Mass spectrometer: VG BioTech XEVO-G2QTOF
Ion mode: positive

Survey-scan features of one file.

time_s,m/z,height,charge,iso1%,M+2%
50,879.565,3.8e2,-,-,-
50,1173.442,3.5e2,1,79,-
50,276.875,3.3e2,-,-,-
50,1089.497,3.2e2,-,-,-
50,921.562,3.2e2,1,82,-
50,1216.405,3.1e2,1,63,-
50,380.764,8.6e2,-,-,-
50,376.807,7.9e2,-,-,-
50,878.598,5.7e2,-,-,-
50,1214.419,5.2e2,-,-,-
50,882.582,3.9e2,-,-,-
50,884.543,3.4e2,-,-,-
50,716.626,5.0e2,-,-,-
50,1132.473,4.9e2,1,50,-
50,444.795,3.1e2,-,-,-
50,1300.367,3.1e2,-,-,-
50,718.618,3.1e2,-,-,-
50,964.545,7.0e2,-,-,-
50,1048.504,5.0e2,-,-,-
50,878.558,4.4e2,-,-,-
50,632.651,7.4e2,-,-,-
50,214.848,6.9e2,-,-,-
50,545.732,4.5e2,-,-,-
50,331.878,4.5e2,-,-,-
50,382.769,4.3e2,-,-,-
50,517.805,3.5e2,-,-,-
50,718.609,3.4e2,-,-,-
50,962.530,6.5e2,-,-,-
50,601.778,4.8e2,-,-,-
50,954.507,4.1e2,1,39,-
50,786.577,3.8e2,-,-,-
50,958.530,3.4e2,-,-,-
50,571.757,3.4e2,-,-,-
50,536.701,7.9e2,-,-,-
50,700.625,6.3e2,-,-,-
50,214.839,5.6e2,-,-,-
50,616.671,5.6e2,-,-,-
50,207.893,5.3e2,-,-,-
50,870.547,4.6e2,-,-,-
50,464.739,4.6e2,-,-,-
50,702.632,3.6e2,-,-,-
50,265.923,7.5e2,-,-,-
50,634.652,4.1e2,-,-,-
50,364.780,3.9e2,-,-,-
50,548.696,3.9e2,-,-,-
50,452.736,3.6e2,-,-,-
50,235.911,8.8e2,-,-,-
51,333.884,6.0e2,-,-,-
51,284.818,4.0e2,-,-,-
51,198.859,3.7e2,-,-,-
51,292.935,3.6e2,-,-,-
51,349.895,4.5e2,-,-,-
51,198.855,4.2e2,-,-,-
51,526.669,4.1e2,-,-,-
51,306.953,7.8e2,-,-,-
51,196.857,7.5e2,-,-,-
51,284.813,5.0e2,-,-,-
51,370.741,3.4e2,-,-,-
51,270.788,8.5e2,-,-,-
51,272.788,6.4e2,-,-,-
51,390.910,7.8e2,-,-,-
51,380.883,3.3e2,-,-,-
51,183.960,6.6e2,-,-,-
51,288.779,3.2e2,-,-,-
51,323.845,6.9e2,-,-,-
51,370.853,3.1e2,-,-,-
51,175.119,8.8e2,-,-,-
51,395.777,3.5e2,-,-,-
51,360.102,3.4e2,-,-,-
52,335.865,8.4e2,-,-,-
52,263.926,5.8e2,-,-,-
52,337.862,5.2e2,-,-,-
52,171.018,4.6e2,-,-,-
52,222.029,5.4e2,-,-,-
52,399.151,4.6e2,-,-,-
52,397.858,8.4e2,-,-,-
52,106.050,5.3e2,-,-,-
52,432.921,3.6e2,-,-,-
52,133.060,3.6e2,-,-,-
52,211.955,3.2e2,-,-,-
52,336.950,5.5e2,-,-,-
52,88.039,5.3e2,-,-,-
52,286.146,4.4e2,-,-,-
52,132.056,3.1e2,-,-,-
52,222.024,3.9e2,-,-,-
52,225.972,3.5e2,-,-,-
52,74.025,3.3e2,-,-,-
52,116.035,7.0e2,-,-,-
52,322.155,5.3e2,-,-,-
52,87.045,6.0e2,-,-,-
52,397.850,3.3e2,-,-,-
52,225.969,3.1e2,-,-,-
53,131.036,5.0e2,-,-,-
53,181.071,4.1e2,-,-,-
53,161.098,3.3e2,-,-,-
53,176.098,7.9e2,-,-,-
53,298.994,6.3e2,-,-,-
53,176.103,7.3e2,-,-,-
53,296.062,4.4e2,-,-,-
53,87.044,4.2e2,-,-,-
53,399.139,3.7e2,-,-,-
53,382.086,4.5e2,-,-,-
53,115.087,3.7e2,-,-,-
53,214.843,3.2e2,-,-,-
53,109.029,5.3e2,-,-,-
53,134.080,3.6e2,-,-,-
53,322.967,4.4e2,-,-,-
53,285.009,5.3e2,-,-,-
54,176.091,3.6e2,-,-,-
54,173.019,3.5e2,-,-,-
54,247.059,8.4e2,-,-,-
54,175.061,3.0e2,-,-,-
54,143.081,5.4e2,-,-,-
54,357.249,4.9e2,-,-,-
54,285.018,3.4e2,-,-,-
54,128.950,5.1e2,-,-,-
54,455.130,3.8e2,-,-,-
55,263.012,3.9e2,-,-,-
55,139.058,6.4e2,-,-,-
55,158.962,4.6e2,-,-,-
55,174.891,3.5e2,-,-,-
55,130.966,5.6e2,-,-,-
55,247.066,3.4e2,-,-,-
55,353.085,5.9e2,-,-,-
55,134.047,5.6e2,-,-,-
56,305.996,3.9e2,-,-,-
56,189.043,3.2e2,-,-,-
56,517.009,4.5e2,-,-,-
56,189.037,3.9e2,-,-,-
56,353.091,3.3e2,-,-,-
56,174.045,3.0e2,-,-,-
56,837.144,3.3e2,-,-,-
56,458.186,3.2e2,-,-,-
56,323.071,5.0e2,-,-,-
56,102.056,4.4e2,-,-,-
56,231.027,3.9e2,-,-,-
56,335.072,3.8e2,-,-,-
56,723.186,3.6e2,-,-,-
56,268.090,3.5e2,-,-,-
56,343.120,4.8e2,-,-,-
56,384.093,4.1e2,1,31,-
56,576.098,8.0e2,-,-,-
56,174.039,5.9e2,-,-,-
56,120.067,5.1e2,-,-,-
56,190.110,4.3e2,-,-,-
56,326.121,3.6e2,-,-,-
56,276.122,3.6e2,-,-,-
56,252.094,3.0e2,-,-,-
56,837.134,6.0e2,-,-,-
56,225.016,5.7e2,-,-,-
56,384.080,5.5e2,-,-,-
56,783.212,3.5e2,-,-,-
56,276.999,3.5e2,-,-,-
56,410.009,3.1e2,-,-,-
57,525.170,7.2e2,-,-,-
57,166.086,4.6e2,-,-,-
57,228.048,7.5e2,-,-,-
57,306.002,6.6e2,-,-,-
57,370.087,5.5e2,-,-,-
57,378.020,3.4e2,-,-,-
57,279.048,7.7e2,-,-,-
57,204.086,5.5e2,-,-,-
57,271.080,5.2e2,-,-,-
57,441.101,5.0e2,-,-,-
57,523.181,3.0e2,-,-,-
57,143.034,7.9e2,-,-,-
57,294.004,7.0e2,-,-,-
57,335.068,5.1e2,-,-,-
57,95.049,5.0e2,-,-,-
57,836.129,5.0e2,-,-,-
57,495.009,4.4e2,-,-,-
57,410.014,3.9e2,-,-,-
57,646.253,3.3e2,-,-,-
57,361.134,3.2e2,-,-,-
57,712.207,5.9e2,-,-,-
57,558.100,5.6e2,-,-,-
57,545.135,4.3e2,-,-,-
57,113.023,4.0e2,-,-,-
57,199.150,3.3e2,-,-,-
57,307.082,6.9e2,-,-,-
57,414.038,6.0e2,-,-,-
57,174.042,3.8e2,-,-,-
57,204.121,3.2e2,-,-,-
57,276.114,3.0e2,-,-,-
57,525.674,5.8e2,-,-,-
57,712.697,5.4e2,-,-,-
57,279.041,4.5e2,-,-,-
57,99.044,7.9e2,-,-,-
57,490.186,6.4e2,-,-,-
57,128.039,5.1e2,-,-,-
57,289.061,4.0e2,-,-,-
57,326.116,5.6e2,-,-,-
57,230.992,3.7e2,-,-,-
57,84.081,3.6e2,-,-,-
57,253.069,3.2e2,-,-,-
58,723.199,6.5e2,-,-,-
58,837.112,4.7e2,-,-,-
58,273.085,3.1e2,-,-,-
58,558.087,8.2e2,-,-,-
58,370.081,7.2e2,-,-,-
